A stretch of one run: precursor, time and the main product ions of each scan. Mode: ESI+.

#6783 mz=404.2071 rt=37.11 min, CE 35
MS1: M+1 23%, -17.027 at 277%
strong (>30%): 387.033
medium (5-30%): 386.357

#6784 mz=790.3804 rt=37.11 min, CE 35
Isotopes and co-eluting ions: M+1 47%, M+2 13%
strong (>30%): 758.449 772.251
medium (5-30%): 364.409 403.959 411.494 510.379 534.409 624.371 627.383 628.276 649.424 666.778 708.562 711.672

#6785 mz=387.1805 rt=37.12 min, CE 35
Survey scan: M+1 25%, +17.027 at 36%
strong (>30%): 127.094 262.978 264.027 281.066 282.082
medium (5-30%): 119.093 128.059 137.067 145.042 232.969 233.998 245.077 265.170 266.094

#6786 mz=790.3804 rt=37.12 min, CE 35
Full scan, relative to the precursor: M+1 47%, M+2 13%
strong (>30%): 773.336
medium (5-30%): 403.976 522.436 611.240 623.091 626.513 631.384 649.882 655.427 732.255 737.327 759.348 760.469 768.482

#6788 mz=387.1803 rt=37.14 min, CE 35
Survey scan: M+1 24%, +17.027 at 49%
strong (>30%): 127.124 263.027 281.009
medium (5-30%): 119.091 137.023 145.067 233.038 245.077 265.118 282.205 369.036
weak (<5%): 264.086

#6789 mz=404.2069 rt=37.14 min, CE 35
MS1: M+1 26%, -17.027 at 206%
strong (>30%): 387.018
medium (5-30%): 386.362

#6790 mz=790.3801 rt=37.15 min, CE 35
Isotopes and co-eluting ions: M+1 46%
strong (>30%): 649.552 772.263
medium (5-30%): 363.139 387.339 430.028 446.527 511.387 605.649 609.493 648.281 666.723 667.501 746.506 781.289

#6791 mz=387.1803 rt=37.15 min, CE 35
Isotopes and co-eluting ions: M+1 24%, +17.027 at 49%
strong (>30%): 126.988 262.957 264.074 265.154 281.048 282.075
medium (5-30%): 119.104 128.064 137.149 144.983 232.964 234.109 245.076 266.218

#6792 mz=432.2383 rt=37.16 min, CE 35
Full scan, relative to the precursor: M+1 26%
strong (>30%): 387.081
medium (5-30%): 281.167 369.165
weak (<5%): 267.076

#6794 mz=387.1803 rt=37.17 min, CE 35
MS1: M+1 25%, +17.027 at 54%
strong (>30%): 127.038 262.973 281.043
medium (5-30%): 118.998 137.143 145.118 203.133 232.939 245.121 264.311 265.136 282.055 369.218
weak (<5%): 214.756

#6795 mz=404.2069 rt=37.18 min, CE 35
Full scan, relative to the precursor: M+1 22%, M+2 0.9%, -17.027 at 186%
strong (>30%): 386.989

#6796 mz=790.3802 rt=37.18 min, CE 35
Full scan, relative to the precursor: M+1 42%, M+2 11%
strong (>30%): 771.560 772.445
medium (5-30%): 302.296 386.952 404.086 592.458 627.700 628.596 643.853 649.506 667.936 746.391 753.487 758.604

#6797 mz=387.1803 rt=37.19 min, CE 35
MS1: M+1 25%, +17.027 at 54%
strong (>30%): 118.997 127.004 263.005 264.044 281.058 282.062
medium (5-30%): 128.152 137.116 145.161 233.096 245.156 265.122 266.044 370.188

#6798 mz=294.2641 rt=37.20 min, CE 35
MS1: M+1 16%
strong (>30%): 249.039

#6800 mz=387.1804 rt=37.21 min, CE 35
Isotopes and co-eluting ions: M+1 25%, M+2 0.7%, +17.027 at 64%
strong (>30%): 127.029 263.081 280.996
medium (5-30%): 118.996 137.092 145.015 233.043 245.026 265.190 369.047
weak (<5%): 203.111 223.186 263.957 282.107

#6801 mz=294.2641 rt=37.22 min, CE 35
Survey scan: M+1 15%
strong (>30%): 249.066

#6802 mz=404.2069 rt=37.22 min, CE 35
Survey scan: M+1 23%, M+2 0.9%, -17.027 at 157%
strong (>30%): 386.539 387.179

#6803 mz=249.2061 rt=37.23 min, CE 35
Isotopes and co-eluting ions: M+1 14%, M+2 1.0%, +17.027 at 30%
strong (>30%): 173.036 174.086
medium (5-30%): 114.937 116.016 116.984 175.942 232.082
weak (<5%): 101.057 118.043

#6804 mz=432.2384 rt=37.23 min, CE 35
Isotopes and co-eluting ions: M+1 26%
strong (>30%): 387.077
medium (5-30%): 267.052 281.044 369.208

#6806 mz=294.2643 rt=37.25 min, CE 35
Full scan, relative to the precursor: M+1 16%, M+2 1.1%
strong (>30%): 249.037
medium (5-30%): 250.077
weak (<5%): 277.137

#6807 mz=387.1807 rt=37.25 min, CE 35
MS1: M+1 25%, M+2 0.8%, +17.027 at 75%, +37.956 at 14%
strong (>30%): 127.069 262.974 281.122
medium (5-30%): 119.013 137.076 145.077 203.053 233.103 245.114 265.169 369.115
weak (<5%): 223.134

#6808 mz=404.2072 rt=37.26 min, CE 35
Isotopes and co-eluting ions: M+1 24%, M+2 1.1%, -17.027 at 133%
strong (>30%): 387.053
medium (5-30%): 386.407

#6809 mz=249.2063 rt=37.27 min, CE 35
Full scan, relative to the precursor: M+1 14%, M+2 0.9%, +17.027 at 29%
strong (>30%): 174.139
medium (5-30%): 114.858 115.916 117.014 118.081 232.089
weak (<5%): 101.997 176.195

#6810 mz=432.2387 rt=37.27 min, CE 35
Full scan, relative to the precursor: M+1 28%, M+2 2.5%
strong (>30%): 387.078
medium (5-30%): 281.085 369.282
weak (<5%): 267.088

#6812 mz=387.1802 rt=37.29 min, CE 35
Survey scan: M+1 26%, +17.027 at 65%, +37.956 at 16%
strong (>30%): 127.014 263.011 265.160 281.067 369.201
medium (5-30%): 118.988 137.093 144.993 233.056 245.126 282.071
weak (<5%): 202.958 368.116

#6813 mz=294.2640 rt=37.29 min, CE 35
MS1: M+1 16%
strong (>30%): 249.039

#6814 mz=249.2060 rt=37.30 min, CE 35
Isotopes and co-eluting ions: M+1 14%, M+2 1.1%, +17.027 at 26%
strong (>30%): 173.048 174.046
medium (5-30%): 115.029 115.997 116.977 232.037
weak (<5%): 100.952 118.079 176.057

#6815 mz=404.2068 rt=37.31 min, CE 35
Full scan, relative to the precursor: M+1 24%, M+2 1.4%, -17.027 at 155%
strong (>30%): 387.044
medium (5-30%): 386.418

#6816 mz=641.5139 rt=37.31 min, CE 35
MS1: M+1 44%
strong (>30%): 549.543 623.413
medium (5-30%): 285.322 287.312 337.335 339.240 531.573 557.492 567.537
weak (<5%): 503.364 529.495 543.465 571.519 605.409

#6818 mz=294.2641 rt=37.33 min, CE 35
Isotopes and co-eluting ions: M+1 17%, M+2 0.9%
strong (>30%): 249.058
medium (5-30%): 250.030
weak (<5%): 277.217

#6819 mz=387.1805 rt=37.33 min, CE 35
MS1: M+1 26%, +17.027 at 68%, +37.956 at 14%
strong (>30%): 127.093 262.982 281.115
medium (5-30%): 119.080 137.100 145.038 233.014 245.165 265.163 369.147 370.224
weak (<5%): 203.052

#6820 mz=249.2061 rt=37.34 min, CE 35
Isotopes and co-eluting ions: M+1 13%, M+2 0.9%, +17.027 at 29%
strong (>30%): 115.990 174.077
medium (5-30%): 114.915 117.033 118.025 175.937 232.074
weak (<5%): 100.927 102.025 174.961

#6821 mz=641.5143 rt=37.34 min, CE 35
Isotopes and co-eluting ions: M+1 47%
strong (>30%): 549.531 623.450
medium (5-30%): 285.262 287.296 337.247 339.382 531.500 543.533 557.487 567.464
weak (<5%): 361.368 475.223 503.285 529.284

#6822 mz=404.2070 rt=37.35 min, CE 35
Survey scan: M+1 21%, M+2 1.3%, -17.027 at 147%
strong (>30%): 387.161
medium (5-30%): 386.469

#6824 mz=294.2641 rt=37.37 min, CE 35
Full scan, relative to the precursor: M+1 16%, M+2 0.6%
strong (>30%): 249.084
medium (5-30%): 250.125

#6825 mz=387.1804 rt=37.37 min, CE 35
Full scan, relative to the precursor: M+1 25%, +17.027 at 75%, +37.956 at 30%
strong (>30%): 127.023 263.056 281.056
medium (5-30%): 119.089 137.083 145.073 203.008 232.929 245.107 265.170 369.056 370.184

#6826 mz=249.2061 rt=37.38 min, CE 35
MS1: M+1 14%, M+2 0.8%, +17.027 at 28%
strong (>30%): 173.131 174.078
medium (5-30%): 114.955 115.928 117.077 175.949 232.219
weak (<5%): 100.988 101.971 118.050

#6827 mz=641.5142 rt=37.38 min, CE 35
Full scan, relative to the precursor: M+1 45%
strong (>30%): 549.482 623.473
medium (5-30%): 269.281 287.226 337.360 339.422 361.341 529.435 531.480 557.390 567.464 605.487 622.853
weak (<5%): 475.380

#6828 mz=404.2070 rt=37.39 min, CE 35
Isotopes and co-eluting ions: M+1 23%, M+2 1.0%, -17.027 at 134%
strong (>30%): 387.007
medium (5-30%): 385.859

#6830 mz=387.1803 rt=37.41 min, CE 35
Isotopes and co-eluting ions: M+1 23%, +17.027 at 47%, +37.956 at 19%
strong (>30%): 262.960 281.022 369.120
medium (5-30%): 119.014 126.991 137.084 145.063 233.067 245.207 265.139 282.110 370.321
weak (<5%): 215.050 266.215

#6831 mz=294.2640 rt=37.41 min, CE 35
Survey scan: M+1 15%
strong (>30%): 248.998

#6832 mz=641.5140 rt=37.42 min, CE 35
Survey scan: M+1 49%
strong (>30%): 549.401 623.449
medium (5-30%): 287.230 337.356 339.365 531.538 543.430 557.440 567.539
weak (<5%): 285.217 361.262 503.436 529.347 605.515

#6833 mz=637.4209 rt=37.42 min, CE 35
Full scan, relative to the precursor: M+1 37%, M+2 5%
strong (>30%): 619.318
medium (5-30%): 495.412

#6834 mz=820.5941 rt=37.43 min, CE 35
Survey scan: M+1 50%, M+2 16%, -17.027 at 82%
strong (>30%): 337.277 641.446
medium (5-30%): 361.357 619.139 623.558 658.530 802.618
weak (<5%): 285.354 287.353 637.263 678.059 679.529 767.408 803.492

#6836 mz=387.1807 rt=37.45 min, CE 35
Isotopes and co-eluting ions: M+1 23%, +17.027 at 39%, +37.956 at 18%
strong (>30%): 127.061 263.033 265.141 281.057
medium (5-30%): 119.107 137.129 144.984 203.171 232.999 245.215 282.151 340.949 368.319 369.226

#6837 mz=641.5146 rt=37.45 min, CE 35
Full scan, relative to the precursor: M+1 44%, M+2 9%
strong (>30%): 549.430 623.461
medium (5-30%): 287.311 337.401 339.334 531.457 557.486 567.522
weak (<5%): 285.293 361.348 475.423 529.381 543.346 605.467

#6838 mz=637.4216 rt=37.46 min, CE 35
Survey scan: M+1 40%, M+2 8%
strong (>30%): 619.342
medium (5-30%): 495.428

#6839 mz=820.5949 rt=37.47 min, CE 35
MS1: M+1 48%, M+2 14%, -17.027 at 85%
strong (>30%): 337.355 641.463
medium (5-30%): 361.362 384.270 623.527 784.960 801.231 802.339 803.346
weak (<5%): 421.505 594.877 601.048 648.700 679.326

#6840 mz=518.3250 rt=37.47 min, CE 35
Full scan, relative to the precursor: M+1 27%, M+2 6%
strong (>30%): 184.086 500.348

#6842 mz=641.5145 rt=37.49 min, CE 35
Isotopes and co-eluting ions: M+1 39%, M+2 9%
strong (>30%): 549.455 623.529 624.498
medium (5-30%): 287.359 337.302 339.282 361.388 531.503 550.506 557.458 567.445 605.419 621.416 622.566

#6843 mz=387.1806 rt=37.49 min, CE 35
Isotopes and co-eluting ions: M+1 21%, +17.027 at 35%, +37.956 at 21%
strong (>30%): 127.068 262.956 281.147
medium (5-30%): 118.938 137.116 145.034 232.980 245.186 265.262 369.256
weak (<5%): 203.158

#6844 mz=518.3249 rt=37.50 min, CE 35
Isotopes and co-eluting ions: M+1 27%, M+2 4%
strong (>30%): 184.066 500.301

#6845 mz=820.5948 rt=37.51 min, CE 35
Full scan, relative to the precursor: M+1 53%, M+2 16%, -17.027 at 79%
strong (>30%): 337.368 641.470
medium (5-30%): 287.330 339.312 473.413 623.554 640.847 679.543 749.125 770.467 784.217 785.429 802.204 802.907

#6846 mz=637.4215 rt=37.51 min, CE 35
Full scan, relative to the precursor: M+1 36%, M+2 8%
strong (>30%): 619.354
medium (5-30%): 495.414 618.742

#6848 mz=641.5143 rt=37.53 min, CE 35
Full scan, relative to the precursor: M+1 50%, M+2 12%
strong (>30%): 549.460 623.563 624.478
medium (5-30%): 285.244 287.279 337.314 339.406 497.505 531.546 550.508 557.475 567.440 621.375 622.799

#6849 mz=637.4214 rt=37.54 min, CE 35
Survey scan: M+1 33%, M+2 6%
strong (>30%): 619.367
medium (5-30%): 495.425

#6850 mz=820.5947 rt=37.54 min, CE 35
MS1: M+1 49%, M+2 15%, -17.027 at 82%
strong (>30%): 337.310 641.550
medium (5-30%): 623.672 658.559 679.108 785.011 802.460
weak (<5%): 339.278 499.383 549.488 783.851

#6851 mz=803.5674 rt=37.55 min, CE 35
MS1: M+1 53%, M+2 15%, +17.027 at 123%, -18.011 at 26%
strong (>30%): 641.512 785.537
medium (5-30%): 337.357 407.438 431.391 505.513 623.535 662.416 689.523 725.382 749.429 760.473 767.394 784.891

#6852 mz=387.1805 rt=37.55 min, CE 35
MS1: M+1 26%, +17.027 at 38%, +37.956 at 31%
strong (>30%): 126.987 263.008 265.185 281.043 369.200
medium (5-30%): 119.125 137.078 145.034 233.061 245.166 351.231 368.348
weak (<5%): 340.905 370.312

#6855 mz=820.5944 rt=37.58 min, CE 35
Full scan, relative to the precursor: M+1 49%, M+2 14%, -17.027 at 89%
strong (>30%): 337.225 641.432
medium (5-30%): 361.427 498.904 623.420 658.629 679.166 679.795 736.512 776.513 785.292 802.036 802.823 803.449

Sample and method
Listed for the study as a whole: Physcomitrium patens, blank sample
MS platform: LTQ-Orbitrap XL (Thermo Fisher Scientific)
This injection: treatment: 18O treatment; tissue: gametophore; organism: Physcomitrium patens; strain: Gransden
Title: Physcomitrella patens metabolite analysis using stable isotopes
